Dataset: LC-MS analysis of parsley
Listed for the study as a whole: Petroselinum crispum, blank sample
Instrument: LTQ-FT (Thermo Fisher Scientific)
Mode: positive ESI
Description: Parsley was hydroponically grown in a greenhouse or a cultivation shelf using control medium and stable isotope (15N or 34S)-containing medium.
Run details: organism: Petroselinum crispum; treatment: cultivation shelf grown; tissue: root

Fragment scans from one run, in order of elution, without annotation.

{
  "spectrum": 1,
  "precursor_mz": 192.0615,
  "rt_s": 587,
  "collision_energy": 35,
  "mz": [179.942,151.031,169.178,145.919,168.097,163.823,110.016,184.040],
  "intensity": [1.00,0.80,0.38,0.37,0.36,0.26,0.25,0.16]
}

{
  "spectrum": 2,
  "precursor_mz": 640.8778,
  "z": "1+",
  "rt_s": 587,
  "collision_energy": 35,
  "mz": [526.963,525.990,524.969,413.093,411.037,412.029],
  "intensity": [1.00,0.77,0.29,0.06,0.04,0.04]
}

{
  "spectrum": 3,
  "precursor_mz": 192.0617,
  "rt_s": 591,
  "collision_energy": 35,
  "mz": [150.969,148.054,110.089,173.161,163.157,169.203,181.140,163.958,125.068,136.014,149.976,174.098,146.004],
  "intensity": [1.00,0.52,0.44,0.38,0.34,0.24,0.24,0.13,0.08,0.07,0.07,0.05,0.05]
}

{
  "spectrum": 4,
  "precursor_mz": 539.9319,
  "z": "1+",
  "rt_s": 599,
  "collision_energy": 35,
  "mz": [493.997,511.952,492.953,510.902,426.012,425.003],
  "intensity": [1.00,0.61,0.49,0.35,0.08,0.06]
}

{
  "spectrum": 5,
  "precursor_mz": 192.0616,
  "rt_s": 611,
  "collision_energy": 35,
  "mz": [150.893,163.959,147.975,174.000,169.126,136.130,172.107,186.858,137.032,149.862,181.820,146.064,110.151,93.865],
  "intensity": [1.00,0.56,0.53,0.43,0.34,0.28,0.27,0.09,0.09,0.08,0.08,0.08,0.05,0.05]
}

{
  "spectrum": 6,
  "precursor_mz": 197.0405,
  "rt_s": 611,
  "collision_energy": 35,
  "mz": [155.978,169.038,152.965,173.977,178.823,154.838,151.149,139.101,177.202,173.038],
  "intensity": [1.00,0.22,0.22,0.17,0.15,0.11,0.10,0.04,0.04,0.03]
}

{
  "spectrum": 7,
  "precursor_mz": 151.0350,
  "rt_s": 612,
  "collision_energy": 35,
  "mz": [109.914,127.937],
  "intensity": [1.00,0.06]
}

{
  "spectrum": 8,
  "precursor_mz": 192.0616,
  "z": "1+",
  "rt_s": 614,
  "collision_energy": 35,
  "mz": [151.048,163.975,148.076,174.036,168.203,176.994,146.096,161.802,57.083,147.097,83.941,173.135,165.075],
  "intensity": [1.00,0.74,0.64,0.42,0.28,0.25,0.17,0.17,0.17,0.16,0.15,0.08,0.07]
}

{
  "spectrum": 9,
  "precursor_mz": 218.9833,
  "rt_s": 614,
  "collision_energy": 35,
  "mz": [200.849],
  "intensity": [1.00]
}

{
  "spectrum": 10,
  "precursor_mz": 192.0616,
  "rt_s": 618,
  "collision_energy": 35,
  "mz": [156.155,150.978,174.038,148.102,163.996,171.099,149.829,84.038,136.151,178.171,146.034,176.957,171.914,169.144,162.945,120.028,130.962,147.156,144.104],
  "intensity": [1.00,0.61,0.27,0.21,0.20,0.20,0.19,0.14,0.12,0.11,0.08,0.05,0.05,0.04,0.04,0.04,0.03,0.03,0.03]
}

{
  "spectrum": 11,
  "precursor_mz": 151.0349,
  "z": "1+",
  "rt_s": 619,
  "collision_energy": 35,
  "mz": [109.908,127.805],
  "intensity": [1.00,0.06]
}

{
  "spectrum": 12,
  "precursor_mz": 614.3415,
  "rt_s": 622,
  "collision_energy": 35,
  "mz": [568.002,500.111,608.514,569.046,501.117,558.235,606.639,585.795,584.806,499.109,602.938,551.115,604.939,526.713,598.503,540.237,586.805,339.912,485.365,498.226,597.042,513.507],
  "intensity": [1.00,0.16,0.15,0.14,0.13,0.11,0.10,0.10,0.09,0.08,0.08,0.07,0.07,0.07,0.06,0.05,0.05,0.05,0.04,0.04,0.04,0.03]
}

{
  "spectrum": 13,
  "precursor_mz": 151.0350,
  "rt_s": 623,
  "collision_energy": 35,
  "mz": [109.898,127.940],
  "intensity": [1.00,0.06]
}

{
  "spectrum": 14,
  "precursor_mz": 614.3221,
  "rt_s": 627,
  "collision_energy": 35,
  "mz": [500.085,602.399,499.295,583.711,599.179,568.253,575.992,593.106,569.519,578.083,588.267,590.336,598.382,555.821,533.469,565.163,382.853,563.840,567.598,528.936,498.356,497.583],
  "intensity": [1.00,0.95,0.87,0.80,0.56,0.56,0.52,0.50,0.48,0.39,0.35,0.35,0.35,0.34,0.33,0.32,0.31,0.28,0.23,0.21,0.20,0.19]
}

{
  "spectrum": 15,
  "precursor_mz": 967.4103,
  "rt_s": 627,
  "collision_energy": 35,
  "mz": [951.262,946.547,959.458,550.432,934.623,884.787,751.049,962.909,680.519,852.928,829.763,431.173,612.275,931.058,895.475],
  "intensity": [1.00,0.84,0.52,0.49,0.33,0.32,0.30,0.18,0.16,0.15,0.14,0.12,0.10,0.10,0.07]
}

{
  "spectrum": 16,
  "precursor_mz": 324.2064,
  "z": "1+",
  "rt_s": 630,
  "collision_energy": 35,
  "mz": [268.177,212.127],
  "intensity": [1.00,0.04]
}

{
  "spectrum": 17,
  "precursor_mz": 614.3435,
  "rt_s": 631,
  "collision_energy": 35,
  "mz": [534.692,598.397,567.558,500.590,555.404,468.079,514.056,595.900,591.805,323.883],
  "intensity": [1.00,0.92,0.66,0.64,0.49,0.42,0.20,0.17,0.15,0.12]
}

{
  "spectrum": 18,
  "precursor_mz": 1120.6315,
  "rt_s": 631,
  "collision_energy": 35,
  "mz": [1071.353,890.164,877.744,321.989],
  "intensity": [1.00,0.51,0.26,0.22]
}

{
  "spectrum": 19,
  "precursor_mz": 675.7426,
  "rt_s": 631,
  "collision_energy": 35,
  "mz": [577.343,365.425,578.235,613.296,594.321,666.740,658.397,253.076,647.167,431.293,628.879,607.642,497.289,285.134,434.238],
  "intensity": [1.00,0.68,0.55,0.51,0.41,0.33,0.29,0.28,0.26,0.24,0.24,0.21,0.19,0.18,0.17]
}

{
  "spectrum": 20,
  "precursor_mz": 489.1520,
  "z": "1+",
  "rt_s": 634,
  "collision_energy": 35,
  "mz": [391.061,292.961,447.989,465.838,470.856,147.054],
  "intensity": [1.00,0.15,0.04,0.04,0.04,0.03]
}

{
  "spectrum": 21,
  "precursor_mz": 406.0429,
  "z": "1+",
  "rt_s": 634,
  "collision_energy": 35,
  "mz": [307.992,365.021,388.029,394.002,306.181,360.091,382.931,306.965,325.992,384.962,361.855,323.734,346.174,392.729,348.709,324.758,238.186,148.111,255.881,344.738,326.988,162.054],
  "intensity": [1.00,0.75,0.42,0.35,0.26,0.21,0.15,0.15,0.11,0.10,0.10,0.09,0.09,0.09,0.09,0.08,0.08,0.08,0.07,0.07,0.07,0.06]
}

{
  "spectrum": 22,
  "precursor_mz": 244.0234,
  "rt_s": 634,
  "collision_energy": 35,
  "mz": [203.002,226.168,220.943,225.204,172.133,235.239,227.100],
  "intensity": [1.00,0.17,0.09,0.08,0.05,0.04,0.03]
}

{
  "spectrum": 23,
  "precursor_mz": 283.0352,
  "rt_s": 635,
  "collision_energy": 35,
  "mz": [184.995,147.051,214.813],
  "intensity": [1.00,0.22,0.03]
}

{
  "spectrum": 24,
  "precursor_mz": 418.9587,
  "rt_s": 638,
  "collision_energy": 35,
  "mz": [147.103,320.872,130.114,372.811,174.826,401.020,350.856,374.909,283.046,334.944],
  "intensity": [1.00,0.50,0.13,0.12,0.09,0.08,0.05,0.04,0.04,0.03]
}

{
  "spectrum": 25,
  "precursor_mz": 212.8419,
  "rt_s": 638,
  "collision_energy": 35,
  "mz": [195.046,126.876,153.050,115.026,172.013,131.084,129.986,124.867,183.115,211.096,109.071,133.045,194.039,185.161,197.023,139.147,176.090,101.849],
  "intensity": [1.00,0.73,0.30,0.26,0.21,0.18,0.17,0.17,0.15,0.15,0.11,0.09,0.09,0.07,0.05,0.05,0.04,0.04]
}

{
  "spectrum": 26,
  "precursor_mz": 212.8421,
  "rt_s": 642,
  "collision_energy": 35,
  "mz": [88.107,126.853,177.143,156.111,184.057,133.156,172.053,72.976,152.115,196.172,170.172,120.956],
  "intensity": [1.00,0.47,0.46,0.36,0.34,0.33,0.29,0.27,0.26,0.25,0.23,0.19]
}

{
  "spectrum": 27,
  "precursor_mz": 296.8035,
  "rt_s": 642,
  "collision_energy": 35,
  "mz": [212.806],
  "intensity": [1.00]
}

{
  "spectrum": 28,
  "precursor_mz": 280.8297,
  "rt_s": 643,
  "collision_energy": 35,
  "mz": [212.803],
  "intensity": [1.00]
}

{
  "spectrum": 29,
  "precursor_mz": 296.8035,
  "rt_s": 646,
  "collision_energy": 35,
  "mz": [212.834],
  "intensity": [1.00]
}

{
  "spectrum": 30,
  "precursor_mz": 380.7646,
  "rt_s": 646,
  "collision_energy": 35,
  "mz": [296.765,212.877],
  "intensity": [1.00,0.05]
}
